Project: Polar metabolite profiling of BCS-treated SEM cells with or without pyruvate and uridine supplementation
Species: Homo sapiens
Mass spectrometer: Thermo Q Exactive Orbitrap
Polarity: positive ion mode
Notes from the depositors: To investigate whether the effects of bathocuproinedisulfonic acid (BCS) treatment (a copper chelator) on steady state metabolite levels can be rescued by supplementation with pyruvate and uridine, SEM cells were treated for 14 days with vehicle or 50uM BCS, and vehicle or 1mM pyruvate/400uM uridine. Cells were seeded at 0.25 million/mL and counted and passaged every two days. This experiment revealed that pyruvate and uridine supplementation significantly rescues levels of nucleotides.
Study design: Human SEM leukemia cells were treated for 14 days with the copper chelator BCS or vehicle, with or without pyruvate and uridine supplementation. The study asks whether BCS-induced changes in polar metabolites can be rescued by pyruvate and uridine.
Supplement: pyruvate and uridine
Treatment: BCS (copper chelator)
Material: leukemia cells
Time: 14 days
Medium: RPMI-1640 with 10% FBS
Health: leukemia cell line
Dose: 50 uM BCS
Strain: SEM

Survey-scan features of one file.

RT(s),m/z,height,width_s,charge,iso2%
371,516.036,1.4e5,25,-,-
371,228.122,6.6e4,82,-,-
371,227.139,5.0e4,41,-,-
371,198.112,4.5e4,24,-,-
371,144.102,4.4e4,18,-,-
373,203.081,1.1e5,54,-,-
373,235.153,8.7e4,157,-,-
373,274.273,6.7e4,124,-,-
373,235.169,5.7e4,24,-,-
373,248.149,5.7e4,12,-,-
373,83.085,5.0e4,48,-,-
373,482.403,4.5e4,25,-,-
373,120.070,4.2e4,9,-,-
374,90.055,3.2e5,28,-,-
374,121.069,2.9e5,36,-,-
374,270.278,5.9e4,72,-,-
374,173.092,4.8e4,13,-,-
374,177.112,4.8e4,25,-,-
374,109.101,4.5e4,21,-,-
376,221.091,1.7e5,54,-,-
376,216.086,9.0e4,40,-,-
376,239.086,7.3e4,16,-,-
376,122.070,5.5e4,19,-,-
376,248.169,5.0e4,31,-,-
376,164.091,4.9e4,18,-,-
376,136.105,4.5e4,13,-,-
376,115.123,4.4e4,16,-,-
376,448.348,4.3e4,60,-,-
376,343.293,4.1e4,10,-,-
376,336.325,3.8e4,15,-,-
377,138.076,3.4e5,30,-,-
377,342.058,7.8e4,28,-,-
377,338.087,5.7e4,28,-,-
379,179.127,5.0e4,12,-,-
379,91.039,4.9e4,16,-,-
379,237.196,4.8e4,53,-,-
379,247.226,4.8e4,16,-,-
379,151.056,4.5e4,10,-,-
379,165.091,4.1e4,45,-,-
379,251.200,4.1e4,15,-,-
